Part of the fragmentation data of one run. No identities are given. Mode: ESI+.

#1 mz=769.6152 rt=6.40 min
mz: 579.5355 | i: 116
mz: 580.5388 | i: 1000
mz: 752.5521 | i: 88

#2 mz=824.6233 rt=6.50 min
mz: 184.0728 | i: 123
mz: 766.5738 | i: 1000

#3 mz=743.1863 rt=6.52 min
mz: 124.9999 | i: 48
mz: 184.0734 | i: 1000
mz: 185.0763 | i: 240
mz: 503.3335 | i: 47
mz: 602.5242 | i: 97
mz: 741.2115 | i: 77

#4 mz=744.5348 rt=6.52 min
mz: 184.0731 | i: 1000
mz: 185.0762 | i: 403
mz: 186.0772 | i: 172
mz: 603.5256 | i: 100
mz: 742.2043 | i: 73

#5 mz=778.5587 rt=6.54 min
mz: 184.0725 | i: 70
mz: 579.5347 | i: 656
mz: 593.5531 | i: 77
mz: 637.5199 | i: 500
mz: 705.4820 | i: 34
mz: 742.5746 | i: 145
mz: 755.4918 | i: 40
mz: 764.5601 | i: 196
mz: 765.5531 | i: 45
mz: 778.5590 | i: 1000

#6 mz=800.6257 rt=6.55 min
mz: 184.0728 | i: 134
mz: 742.5732 | i: 1000
mz: 800.6244 | i: 188

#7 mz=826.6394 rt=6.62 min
mz: 184.0725 | i: 115
mz: 768.5891 | i: 1000
mz: 826.6420 | i: 240

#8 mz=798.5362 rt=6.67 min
mz: 184.0725 | i: 565
mz: 738.4711 | i: 1000
mz: 739.4687 | i: 84

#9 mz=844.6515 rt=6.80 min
mz: 184.0733 | i: 119
mz: 786.6021 | i: 1000
mz: 844.6535 | i: 192

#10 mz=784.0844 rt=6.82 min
mz: 184.0727 | i: 1000
mz: 184.0927 | i: 142
mz: 186.0786 | i: 66
mz: 502.3326 | i: 81
mz: 577.5045 | i: 203
mz: 577.5502 | i: 58
mz: 741.4758 | i: 66
mz: 758.5818 | i: 100
mz: 781.5585 | i: 135
mz: 784.0771 | i: 226

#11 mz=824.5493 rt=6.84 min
mz: 162.9566 | i: 7
mz: 184.0723 | i: 47
mz: 361.2753 | i: 7
mz: 389.2995 | i: 12
mz: 764.4910 | i: 166
mz: 765.4841 | i: 104
mz: 824.5590 | i: 1000

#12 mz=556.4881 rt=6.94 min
mz: 257.2112 | i: 117
mz: 283.2279 | i: 181
mz: 285.2428 | i: 156
mz: 311.2548 | i: 115
mz: 313.2730 | i: 239
mz: 339.2888 | i: 128
mz: 371.2329 | i: 59
mz: 521.4543 | i: 1000
mz: 539.4691 | i: 63
mz: 556.4946 | i: 341

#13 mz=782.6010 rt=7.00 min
mz: 184.0723 | i: 151
mz: 627.5295 | i: 18
mz: 641.5511 | i: 31
mz: 723.4982 | i: 9
mz: 739.4592 | i: 38
mz: 782.5992 | i: 1000

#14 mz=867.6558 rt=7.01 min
mz: 343.2009 | i: 71
mz: 344.2104 | i: 60
mz: 627.5355 | i: 446
mz: 763.4688 | i: 58
mz: 764.4597 | i: 528
mz: 768.5571 | i: 637
mz: 806.5490 | i: 76
mz: 807.4968 | i: 1000
mz: 809.5790 | i: 65

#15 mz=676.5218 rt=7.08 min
mz: 285.2426 | i: 128
mz: 313.2730 | i: 315
mz: 364.2574 | i: 148
mz: 535.4919 | i: 101
mz: 535.5159 | i: 47
mz: 616.1747 | i: 1000
mz: 676.5214 | i: 884

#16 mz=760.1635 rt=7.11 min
mz: 184.0720 | i: 1000
mz: 184.0936 | i: 50
mz: 185.0744 | i: 137
mz: 604.5302 | i: 102
mz: 605.5535 | i: 102
mz: 619.5656 | i: 51

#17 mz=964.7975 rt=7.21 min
mz: 413.2666 | i: 210
mz: 574.5136 | i: 1000
mz: 964.7919 | i: 531

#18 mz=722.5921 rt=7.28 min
mz: 579.5370 | i: 71
mz: 580.5350 | i: 124
mz: 581.5394 | i: 1000

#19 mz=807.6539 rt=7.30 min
mz: 508.3500 | i: 41
mz: 508.3657 | i: 66
mz: 579.5302 | i: 1000
mz: 588.5406 | i: 119
mz: 624.5614 | i: 331
mz: 624.5841 | i: 142
mz: 720.5482 | i: 743
mz: 747.4957 | i: 40
mz: 748.5618 | i: 740
mz: 772.6182 | i: 102

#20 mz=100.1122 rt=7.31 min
mz: 55.0570 | i: 1000
mz: 58.0671 | i: 45
mz: 83.0874 | i: 868
mz: 100.1144 | i: 795

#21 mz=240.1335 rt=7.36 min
mz: 85.0413 | i: 461
mz: 127.0875 | i: 1000
mz: 149.0215 | i: 167
mz: 198.0877 | i: 244
mz: 198.1268 | i: 183

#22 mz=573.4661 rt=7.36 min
mz: 59.0632 | i: 250
mz: 314.2777 | i: 70
mz: 356.3014 | i: 84
mz: 412.3367 | i: 60
mz: 573.4707 | i: 1000

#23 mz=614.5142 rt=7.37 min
mz: 100.1114 | i: 228
mz: 281.0136 | i: 251
mz: 295.0252 | i: 85
mz: 551.2952 | i: 109
mz: 563.3494 | i: 256
mz: 579.3558 | i: 119
mz: 579.3778 | i: 159
mz: 597.3834 | i: 210
mz: 605.3231 | i: 146
mz: 614.5086 | i: 1000

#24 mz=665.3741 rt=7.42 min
mz: 215.1439 | i: 172
mz: 264.2686 | i: 338
mz: 271.2075 | i: 105
mz: 511.1895 | i: 147
mz: 548.5403 | i: 690
mz: 566.5435 | i: 211
mz: 567.2635 | i: 838
mz: 605.3131 | i: 285
mz: 623.3243 | i: 1000
mz: 665.3738 | i: 842

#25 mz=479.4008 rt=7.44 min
mz: 88.1137 | i: 1000
mz: 89.1171 | i: 260
mz: 479.3937 | i: 929

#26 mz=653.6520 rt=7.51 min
mz: 88.1130 | i: 296
mz: 548.5443 | i: 149
mz: 566.5718 | i: 16
mz: 653.6465 | i: 1000

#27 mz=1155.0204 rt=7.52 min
mz: 538.3977 | i: 49
mz: 588.5261 | i: 1000
mz: 588.5689 | i: 41
mz: 589.4742 | i: 120
mz: 589.5214 | i: 83
mz: 1125.1616 | i: 57
mz: 1125.4670 | i: 76

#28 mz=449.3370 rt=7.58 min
mz: 59.0628 | i: 630
mz: 389.0212 | i: 51
mz: 449.3375 | i: 1000

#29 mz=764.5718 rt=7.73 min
mz: 102.1283 | i: 104
mz: 184.0718 | i: 9
mz: 495.2647 | i: 12
mz: 579.5327 | i: 164
mz: 617.1853 | i: 17
mz: 663.4479 | i: 16
mz: 705.4904 | i: 8
mz: 764.5708 | i: 1000

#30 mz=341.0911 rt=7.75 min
mz: 102.1305 | i: 31
mz: 152.0707 | i: 75
mz: 165.0676 | i: 58
mz: 228.0966 | i: 91
mz: 229.0409 | i: 23
mz: 341.0909 | i: 1000

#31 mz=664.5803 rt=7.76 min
mz: 237.1170 | i: 188
mz: 490.4056 | i: 186
mz: 496.2662 | i: 569
mz: 551.3163 | i: 197
mz: 552.3339 | i: 516
mz: 565.5662 | i: 234
mz: 608.3793 | i: 375
mz: 608.4100 | i: 199
mz: 629.5433 | i: 391
mz: 664.5763 | i: 1000

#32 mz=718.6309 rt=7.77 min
mz: 100.1133 | i: 228
mz: 184.0699 | i: 19
mz: 327.2891 | i: 21
mz: 341.3043 | i: 58
mz: 577.5869 | i: 70
mz: 603.5378 | i: 358
mz: 617.1823 | i: 29
mz: 658.4771 | i: 115
mz: 658.5286 | i: 20
mz: 718.6292 | i: 1000

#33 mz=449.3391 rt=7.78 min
mz: 59.0625 | i: 627
mz: 449.3377 | i: 1000

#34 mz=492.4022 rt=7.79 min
mz: 102.1285 | i: 1000
mz: 251.0453 | i: 60
mz: 307.1071 | i: 58
mz: 363.1738 | i: 132
mz: 419.2293 | i: 93
mz: 475.2987 | i: 150
mz: 492.4017 | i: 580

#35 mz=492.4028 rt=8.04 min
mz: 102.1288 | i: 1000
mz: 149.0246 | i: 49
mz: 307.1036 | i: 55
mz: 363.1643 | i: 88
mz: 419.2382 | i: 86
mz: 475.2977 | i: 161
mz: 492.4040 | i: 466

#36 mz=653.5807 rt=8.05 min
mz: 59.0676 | i: 210
mz: 88.1157 | i: 112
mz: 643.5585 | i: 56
mz: 653.5862 | i: 1000

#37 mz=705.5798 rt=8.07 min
mz: 59.0633 | i: 1000
mz: 59.0687 | i: 410
mz: 315.1909 | i: 341
mz: 379.2666 | i: 374
mz: 380.2747 | i: 499
mz: 381.2654 | i: 500
mz: 435.2502 | i: 667
mz: 441.2867 | i: 269
mz: 687.5587 | i: 503
mz: 705.5894 | i: 963

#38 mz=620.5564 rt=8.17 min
mz: 262.2515 | i: 218
mz: 262.2740 | i: 42
mz: 266.2891 | i: 133
mz: 337.2744 | i: 1000
mz: 363.2918 | i: 256
mz: 572.5880 | i: 43
mz: 602.5851 | i: 564
mz: 603.3964 | i: 41
mz: 603.5431 | i: 89

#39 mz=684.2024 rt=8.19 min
mz: 207.0325 | i: 32
mz: 221.0839 | i: 40
mz: 267.0027 | i: 25
mz: 281.0501 | i: 29
mz: 341.0178 | i: 154
mz: 355.0700 | i: 123
mz: 400.9760 | i: 20
mz: 429.0877 | i: 266
mz: 489.0545 | i: 21
mz: 684.2031 | i: 1000

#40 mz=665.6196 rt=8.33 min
mz: 289.2503 | i: 78
mz: 290.2554 | i: 84
mz: 341.3037 | i: 351
mz: 342.3071 | i: 350
mz: 363.2887 | i: 244
mz: 364.2923 | i: 304
mz: 630.5505 | i: 1000
mz: 648.5615 | i: 531

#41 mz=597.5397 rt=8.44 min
mz: 240.2672 | i: 253
mz: 241.2697 | i: 140
mz: 313.2745 | i: 566
mz: 314.2767 | i: 314
mz: 339.2961 | i: 621
mz: 340.2892 | i: 622
mz: 341.3055 | i: 145
mz: 441.3517 | i: 102
mz: 579.5340 | i: 1000
mz: 579.5722 | i: 180

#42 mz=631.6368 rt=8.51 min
mz: 252.2614 | i: 51
mz: 253.2663 | i: 91
mz: 264.2663 | i: 1000
mz: 265.2695 | i: 790
mz: 282.2867 | i: 42
mz: 283.2772 | i: 118
mz: 601.6166 | i: 186
mz: 613.6072 | i: 302
mz: 629.5739 | i: 46

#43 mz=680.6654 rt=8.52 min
mz: 383.3037 | i: 102
mz: 495.2522 | i: 302
mz: 551.3039 | i: 87
mz: 551.3311 | i: 233
mz: 575.5226 | i: 89
mz: 607.3931 | i: 463
mz: 663.4507 | i: 1000
mz: 663.4796 | i: 122
mz: 663.5028 | i: 153
mz: 680.6734 | i: 714

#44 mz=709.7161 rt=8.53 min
mz: 88.1124 | i: 254
mz: 604.6089 | i: 231
mz: 619.4995 | i: 141
mz: 619.5190 | i: 70
mz: 627.5281 | i: 153
mz: 650.1125 | i: 185
mz: 650.1415 | i: 240
mz: 664.4598 | i: 73
mz: 692.4834 | i: 59
mz: 709.7147 | i: 1000

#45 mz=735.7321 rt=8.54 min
mz: 88.1130 | i: 192
mz: 184.0691 | i: 9
mz: 264.2551 | i: 16
mz: 264.2701 | i: 13
mz: 630.6189 | i: 119
mz: 630.6722 | i: 20
mz: 648.6214 | i: 52
mz: 648.6519 | i: 22
mz: 700.4097 | i: 11
mz: 735.7336 | i: 1000

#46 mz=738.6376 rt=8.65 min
mz: 88.1130 | i: 154
mz: 563.4396 | i: 37
mz: 580.5342 | i: 47
mz: 619.5085 | i: 895
mz: 703.5726 | i: 69
mz: 738.6372 | i: 1000

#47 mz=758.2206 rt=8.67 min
mz: 147.0648 | i: 16
mz: 184.0726 | i: 14
mz: 221.0837 | i: 32
mz: 281.0503 | i: 150
mz: 341.0172 | i: 67
mz: 355.0676 | i: 48
mz: 415.0358 | i: 48
mz: 429.0880 | i: 80
mz: 503.1061 | i: 120
mz: 758.2191 | i: 1000

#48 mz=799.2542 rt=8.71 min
mz: 59.0628 | i: 327
mz: 149.0270 | i: 395
mz: 391.2812 | i: 640
mz: 392.2849 | i: 1000
mz: 526.3862 | i: 326
mz: 659.6155 | i: 486
mz: 737.4428 | i: 471
mz: 739.0539 | i: 601
mz: 739.4484 | i: 515
mz: 739.4999 | i: 515

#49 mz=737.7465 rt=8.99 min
mz: 88.1116 | i: 300
mz: 179.0015 | i: 121
mz: 432.2887 | i: 131
mz: 579.5387 | i: 148
mz: 632.6362 | i: 151
mz: 650.6402 | i: 115
mz: 702.5837 | i: 498
mz: 720.4988 | i: 108
mz: 720.5804 | i: 135
mz: 737.7433 | i: 1000

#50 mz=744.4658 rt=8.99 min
mz: 272.9225 | i: 129
mz: 337.2752 | i: 44
mz: 455.1946 | i: 53
mz: 553.1603 | i: 40
mz: 591.1713 | i: 57
mz: 599.5009 | i: 1000
mz: 600.5081 | i: 87
mz: 603.5300 | i: 112
mz: 609.1835 | i: 65
mz: 744.4655 | i: 812

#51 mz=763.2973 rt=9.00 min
mz: 591.0991 | i: 41
mz: 616.1757 | i: 1000
mz: 763.3062 | i: 102

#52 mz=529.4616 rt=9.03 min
mz: 161.0991 | i: 16
mz: 203.1058 | i: 22
mz: 217.1610 | i: 25
mz: 219.1730 | i: 77
mz: 235.1688 | i: 130
mz: 259.1671 | i: 26
mz: 277.1830 | i: 14
mz: 417.3411 | i: 35
mz: 487.4510 | i: 119
mz: 529.4595 | i: 1000

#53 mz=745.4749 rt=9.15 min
mz: 272.9235 | i: 156
mz: 591.1740 | i: 30
mz: 599.5020 | i: 507
mz: 600.5044 | i: 42
mz: 601.5173 | i: 605
mz: 602.5217 | i: 64
mz: 604.5372 | i: 48
mz: 609.1879 | i: 77
mz: 611.2045 | i: 28
mz: 745.4720 | i: 1000

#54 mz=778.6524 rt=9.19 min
mz: 221.0462 | i: 213
mz: 237.0401 | i: 42
mz: 461.2896 | i: 63
mz: 473.3270 | i: 305
mz: 713.5689 | i: 41
mz: 725.6054 | i: 100
mz: 743.6176 | i: 1000
mz: 761.6331 | i: 145
mz: 778.6523 | i: 932

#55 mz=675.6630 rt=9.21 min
mz: 360.3521 | i: 768
mz: 640.6281 | i: 1000
mz: 658.6386 | i: 41
mz: 675.6652 | i: 266

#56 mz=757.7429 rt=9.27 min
mz: 83.0863 | i: 17
mz: 100.1126 | i: 266
mz: 337.2414 | i: 77
mz: 338.2443 | i: 61
mz: 696.5837 | i: 12
mz: 697.5902 | i: 179
mz: 757.7432 | i: 1000

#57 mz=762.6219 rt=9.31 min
mz: 463.3777 | i: 44
mz: 465.3918 | i: 206
mz: 491.4092 | i: 133
mz: 519.4370 | i: 117
mz: 545.4543 | i: 120
mz: 547.4693 | i: 68
mz: 573.4841 | i: 80
mz: 680.6191 | i: 1000
mz: 702.5954 | i: 80

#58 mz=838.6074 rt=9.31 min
mz: 419.2430 | i: 117
mz: 498.3169 | i: 53
mz: 761.4925 | i: 70
mz: 761.5248 | i: 63
mz: 773.5344 | i: 101
mz: 778.5871 | i: 1000
mz: 791.5524 | i: 101
mz: 838.6124 | i: 777

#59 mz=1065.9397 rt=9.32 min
mz: 149.0238 | i: 123
mz: 279.1530 | i: 114
mz: 360.3530 | i: 63
mz: 391.2835 | i: 1000
mz: 408.3014 | i: 46
mz: 640.6234 | i: 940
mz: 675.6617 | i: 314

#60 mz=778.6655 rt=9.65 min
mz: 221.0475 | i: 180
mz: 461.2893 | i: 67
mz: 473.3294 | i: 208
mz: 481.4292 | i: 48
mz: 507.4423 | i: 48
mz: 725.5936 | i: 43
mz: 743.6177 | i: 1000
mz: 761.6349 | i: 94
mz: 778.6660 | i: 986

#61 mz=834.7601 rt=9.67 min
mz: 88.1136 | i: 235
mz: 100.1136 | i: 253
mz: 297.1459 | i: 176
mz: 353.2103 | i: 267
mz: 523.4734 | i: 1000
mz: 567.4399 | i: 371
mz: 577.5190 | i: 565
mz: 603.5287 | i: 417
mz: 623.5057 | i: 817
mz: 817.6691 | i: 465

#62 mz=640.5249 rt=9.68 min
mz: 199.0742 | i: 233
mz: 241.0859 | i: 563
mz: 255.1432 | i: 129
mz: 297.1501 | i: 425
mz: 297.1740 | i: 70
mz: 353.2081 | i: 351
mz: 511.3833 | i: 95
mz: 567.4465 | i: 614
mz: 623.5010 | i: 1000
mz: 640.5268 | i: 378

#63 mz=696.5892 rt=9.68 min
mz: 199.0765 | i: 225
mz: 241.0865 | i: 428
mz: 297.1469 | i: 690
mz: 353.2076 | i: 344
mz: 567.4313 | i: 401
mz: 581.5331 | i: 516
mz: 581.5583 | i: 266
mz: 623.4987 | i: 1000
mz: 623.5444 | i: 161
mz: 679.5763 | i: 452

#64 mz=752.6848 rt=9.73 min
mz: 453.3965 | i: 99
mz: 479.4104 | i: 174
mz: 481.4290 | i: 117
mz: 493.4216 | i: 118
mz: 495.4406 | i: 69
mz: 507.4399 | i: 127
mz: 535.4717 | i: 89
mz: 537.4908 | i: 115
mz: 734.7344 | i: 97
mz: 752.6741 | i: 1000

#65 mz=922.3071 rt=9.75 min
mz: 221.0851 | i: 100
mz: 222.0864 | i: 43
mz: 223.0793 | i: 41
mz: 295.1034 | i: 71
mz: 296.1025 | i: 46
mz: 297.1039 | i: 20
mz: 369.1206 | i: 67
mz: 371.1273 | i: 25
mz: 887.7878 | i: 27
mz: 922.3062 | i: 1000

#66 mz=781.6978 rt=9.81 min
mz: 59.0627 | i: 58
mz: 223.0441 | i: 26
mz: 475.3386 | i: 25
mz: 476.3401 | i: 25
mz: 493.4381 | i: 38
mz: 494.3428 | i: 25
mz: 521.4604 | i: 63
mz: 746.6254 | i: 284
mz: 763.6321 | i: 55
mz: 781.6971 | i: 1000

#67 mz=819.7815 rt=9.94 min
mz: 519.4375 | i: 370
mz: 520.4421 | i: 624
mz: 521.4543 | i: 595
mz: 522.4573 | i: 1000
mz: 546.4573 | i: 532
mz: 548.4733 | i: 464
mz: 574.4882 | i: 418
mz: 576.5040 | i: 454
mz: 602.5202 | i: 664
mz: 802.6973 | i: 301

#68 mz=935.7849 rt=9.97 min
mz: 850.6949 | i: 1000
mz: 935.7753 | i: 609

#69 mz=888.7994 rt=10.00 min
mz: 88.1139 | i: 129
mz: 577.5150 | i: 1000
mz: 615.4976 | i: 58
mz: 871.7358 | i: 172
mz: 885.6658 | i: 148

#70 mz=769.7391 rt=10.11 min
mz: 468.4117 | i: 76
mz: 495.4383 | i: 554
mz: 496.4432 | i: 1000
mz: 523.4709 | i: 233
mz: 524.4724 | i: 642
mz: 551.4996 | i: 204
mz: 552.5043 | i: 559

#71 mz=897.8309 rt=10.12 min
mz: 597.4868 | i: 279
mz: 598.4907 | i: 578
mz: 599.5023 | i: 516
mz: 600.5057 | i: 1000
mz: 601.5182 | i: 307
mz: 602.5208 | i: 599
mz: 626.5211 | i: 45
mz: 862.7355 | i: 101
mz: 880.7458 | i: 912
mz: 894.9064 | i: 42

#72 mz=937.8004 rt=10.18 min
mz: 852.7105 | i: 1000
mz: 937.7901 | i: 683

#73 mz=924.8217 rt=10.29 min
mz: 576.5051 | i: 181
mz: 577.5144 | i: 246
mz: 578.5206 | i: 233
mz: 579.5239 | i: 197
mz: 599.5011 | i: 482
mz: 601.5152 | i: 367
mz: 625.5156 | i: 413
mz: 627.5327 | i: 1000
mz: 651.5252 | i: 124
mz: 907.7708 | i: 786

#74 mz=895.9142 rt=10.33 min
mz: 88.1126 | i: 1000
mz: 89.1179 | i: 374
mz: 592.8152 | i: 124
mz: 594.8462 | i: 142
mz: 607.8696 | i: 108
mz: 611.9042 | i: 271
mz: 827.6863 | i: 210
mz: 827.7350 | i: 336
mz: 829.6813 | i: 168
mz: 829.7443 | i: 126

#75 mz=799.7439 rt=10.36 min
mz: 498.4514 | i: 41
mz: 523.4719 | i: 39
mz: 524.4730 | i: 182
mz: 525.4768 | i: 343
mz: 526.4824 | i: 277
mz: 552.5044 | i: 80
mz: 553.5082 | i: 163
mz: 554.5092 | i: 167
mz: 581.5424 | i: 51
mz: 799.7493 | i: 1000

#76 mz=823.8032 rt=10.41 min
mz: 521.4562 | i: 52
mz: 522.4581 | i: 107
mz: 523.4718 | i: 348
mz: 524.4750 | i: 603
mz: 549.4874 | i: 500
mz: 550.4910 | i: 1000
mz: 551.5026 | i: 180
mz: 552.5065 | i: 371
mz: 577.5189 | i: 235
mz: 578.5221 | i: 562

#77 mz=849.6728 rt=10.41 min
mz: 549.4868 | i: 374
mz: 550.4898 | i: 565
mz: 551.5020 | i: 414
mz: 552.5051 | i: 640
mz: 575.5020 | i: 648
mz: 576.5053 | i: 1000
mz: 577.5180 | i: 200
mz: 578.5204 | i: 382
mz: 603.5346 | i: 102
mz: 604.5375 | i: 238

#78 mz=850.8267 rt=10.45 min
mz: 549.4800 | i: 151
mz: 550.4897 | i: 219
mz: 551.4993 | i: 391
mz: 552.5068 | i: 451
mz: 553.5100 | i: 476
mz: 575.5042 | i: 202
mz: 576.5071 | i: 770
mz: 577.5101 | i: 1000
mz: 578.5221 | i: 148
mz: 579.5269 | i: 190

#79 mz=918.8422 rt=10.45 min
mz: 612.8848 | i: 100
mz: 613.8919 | i: 1000
mz: 614.8956 | i: 627
mz: 615.8962 | i: 43
mz: 918.8425 | i: 59

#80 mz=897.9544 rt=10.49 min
mz: 523.4596 | i: 102
mz: 537.4913 | i: 266
mz: 551.5032 | i: 105
mz: 552.5361 | i: 140
mz: 563.5048 | i: 843
mz: 563.5327 | i: 106
mz: 577.5194 | i: 1000
mz: 577.5649 | i: 107
mz: 591.5221 | i: 163
mz: 880.7317 | i: 133

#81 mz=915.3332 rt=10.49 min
mz: 609.8624 | i: 36
mz: 610.8723 | i: 379
mz: 611.8800 | i: 409
mz: 612.8845 | i: 251
mz: 613.8881 | i: 92
mz: 915.3325 | i: 1000

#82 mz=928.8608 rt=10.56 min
mz: 577.5184 | i: 192
mz: 578.5217 | i: 531
mz: 579.5251 | i: 461
mz: 605.5391 | i: 150
mz: 627.5305 | i: 228
mz: 628.5357 | i: 539
mz: 629.5416 | i: 656
mz: 654.5516 | i: 412
mz: 655.5555 | i: 577
mz: 911.7956 | i: 1000

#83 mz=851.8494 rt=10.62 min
mz: 549.4886 | i: 100
mz: 550.4916 | i: 174
mz: 551.5032 | i: 507
mz: 552.5061 | i: 750
mz: 577.5185 | i: 651
mz: 578.5221 | i: 1000
mz: 579.5338 | i: 42
mz: 580.5370 | i: 87
mz: 606.5546 | i: 100
mz: 834.7610 | i: 47

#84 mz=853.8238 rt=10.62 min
mz: 550.4918 | i: 64
mz: 551.4965 | i: 196
mz: 552.5032 | i: 437
mz: 553.5088 | i: 621
mz: 554.5118 | i: 450
mz: 577.5173 | i: 110
mz: 578.5209 | i: 561
mz: 579.5247 | i: 1000
mz: 580.5283 | i: 864
mz: 608.5572 | i: 53

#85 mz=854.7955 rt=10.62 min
mz: 551.4910 | i: 25
mz: 552.5012 | i: 95
mz: 553.5082 | i: 144
mz: 554.5151 | i: 130
mz: 555.5171 | i: 105
mz: 578.5224 | i: 71
mz: 579.5281 | i: 187
mz: 580.5291 | i: 243
mz: 581.5334 | i: 164
mz: 854.7963 | i: 1000

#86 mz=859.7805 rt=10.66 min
mz: 564.5346 | i: 53
mz: 577.5132 | i: 252
mz: 579.5368 | i: 68
mz: 586.5244 | i: 53
mz: 600.5069 | i: 62
mz: 601.5146 | i: 95
mz: 602.5079 | i: 65
mz: 603.5374 | i: 128
mz: 842.7677 | i: 67
mz: 859.7759 | i: 1000

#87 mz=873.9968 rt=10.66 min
mz: 529.5005 | i: 307
mz: 575.4979 | i: 360
mz: 575.5195 | i: 554
mz: 576.4991 | i: 1000
mz: 591.5346 | i: 527
mz: 600.5136 | i: 327
mz: 600.5367 | i: 327
mz: 601.5201 | i: 245
mz: 602.5031 | i: 940
mz: 602.5318 | i: 368

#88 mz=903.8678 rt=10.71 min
mz: 580.5359 | i: 68
mz: 601.5178 | i: 429
mz: 602.5211 | i: 740
mz: 603.5331 | i: 631
mz: 604.5356 | i: 1000
mz: 605.5487 | i: 336
mz: 606.5518 | i: 613
mz: 629.5490 | i: 49
mz: 630.5522 | i: 114
mz: 886.7922 | i: 242

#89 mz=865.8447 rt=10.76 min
mz: 552.5056 | i: 267
mz: 563.5050 | i: 171
mz: 564.5089 | i: 336
mz: 565.5211 | i: 334
mz: 566.5220 | i: 654
mz: 577.5195 | i: 263
mz: 578.5209 | i: 504
mz: 580.5353 | i: 181
mz: 591.5366 | i: 450
mz: 592.5384 | i: 1000

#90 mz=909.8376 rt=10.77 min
mz: 623.5013 | i: 236
mz: 624.5059 | i: 447
mz: 625.5171 | i: 165
mz: 626.5208 | i: 397
mz: 651.5358 | i: 379
mz: 652.5372 | i: 1000
mz: 892.7946 | i: 43

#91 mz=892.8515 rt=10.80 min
mz: 577.5176 | i: 679
mz: 578.5224 | i: 278
mz: 579.5214 | i: 332
mz: 591.5310 | i: 360
mz: 592.5358 | i: 476
mz: 593.5427 | i: 1000
mz: 604.5349 | i: 203
mz: 618.5494 | i: 195
mz: 619.5582 | i: 631
mz: 827.6588 | i: 232

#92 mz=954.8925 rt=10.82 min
mz: 315.2673 | i: 95
mz: 341.3034 | i: 60
mz: 605.5485 | i: 607
mz: 607.5628 | i: 262
mz: 627.5336 | i: 50
mz: 633.5790 | i: 114
mz: 653.5487 | i: 1000
mz: 655.5641 | i: 521
mz: 681.5822 | i: 101
mz: 937.8209 | i: 646

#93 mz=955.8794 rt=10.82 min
mz: 605.5490 | i: 324
mz: 606.5477 | i: 517
mz: 607.5632 | i: 146
mz: 608.5671 | i: 237
mz: 634.5775 | i: 105
mz: 653.5482 | i: 436
mz: 654.5517 | i: 1000
mz: 655.5624 | i: 222
mz: 656.5671 | i: 517
mz: 938.8245 | i: 920

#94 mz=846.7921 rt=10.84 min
mz: 254.2831 | i: 57
mz: 549.4940 | i: 49
mz: 561.4825 | i: 135
mz: 561.5110 | i: 41
mz: 563.4991 | i: 55
mz: 575.5027 | i: 1000
mz: 589.5177 | i: 806
mz: 603.5323 | i: 117
mz: 846.7833 | i: 928

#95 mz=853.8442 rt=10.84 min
mz: 551.5013 | i: 349
mz: 552.5046 | i: 641
mz: 579.5322 | i: 488
mz: 580.5370 | i: 1000

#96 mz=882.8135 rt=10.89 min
mz: 552.5016 | i: 50
mz: 553.5149 | i: 57
mz: 579.5228 | i: 113
mz: 580.5281 | i: 119
mz: 581.5341 | i: 137
mz: 582.5434 | i: 72
mz: 583.5417 | i: 75
mz: 608.5699 | i: 101
mz: 609.5690 | i: 121
mz: 882.8245 | i: 1000

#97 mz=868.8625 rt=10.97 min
mz: 579.5323 | i: 268
mz: 580.5363 | i: 897
mz: 581.5392 | i: 1000

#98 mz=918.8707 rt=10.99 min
mz: 575.5015 | i: 68
mz: 577.5187 | i: 73
mz: 591.5318 | i: 76
mz: 603.5317 | i: 460
mz: 605.5493 | i: 502
mz: 617.5480 | i: 668
mz: 619.5635 | i: 1000
mz: 621.5782 | i: 240
mz: 631.5671 | i: 79
mz: 645.5797 | i: 152

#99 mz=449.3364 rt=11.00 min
mz: 59.0626 | i: 315
mz: 59.0685 | i: 342
mz: 414.2968 | i: 45
mz: 449.3409 | i: 1000

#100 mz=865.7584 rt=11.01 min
mz: 563.5420 | i: 89
mz: 565.5470 | i: 238
mz: 566.5482 | i: 197
mz: 567.5630 | i: 113
mz: 568.5645 | i: 107
mz: 589.5535 | i: 89
mz: 590.5562 | i: 202
mz: 591.5657 | i: 386
mz: 592.5674 | i: 308
mz: 865.7546 | i: 1000

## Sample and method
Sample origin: Homo sapiens
Sample: material: plasma
Dataset: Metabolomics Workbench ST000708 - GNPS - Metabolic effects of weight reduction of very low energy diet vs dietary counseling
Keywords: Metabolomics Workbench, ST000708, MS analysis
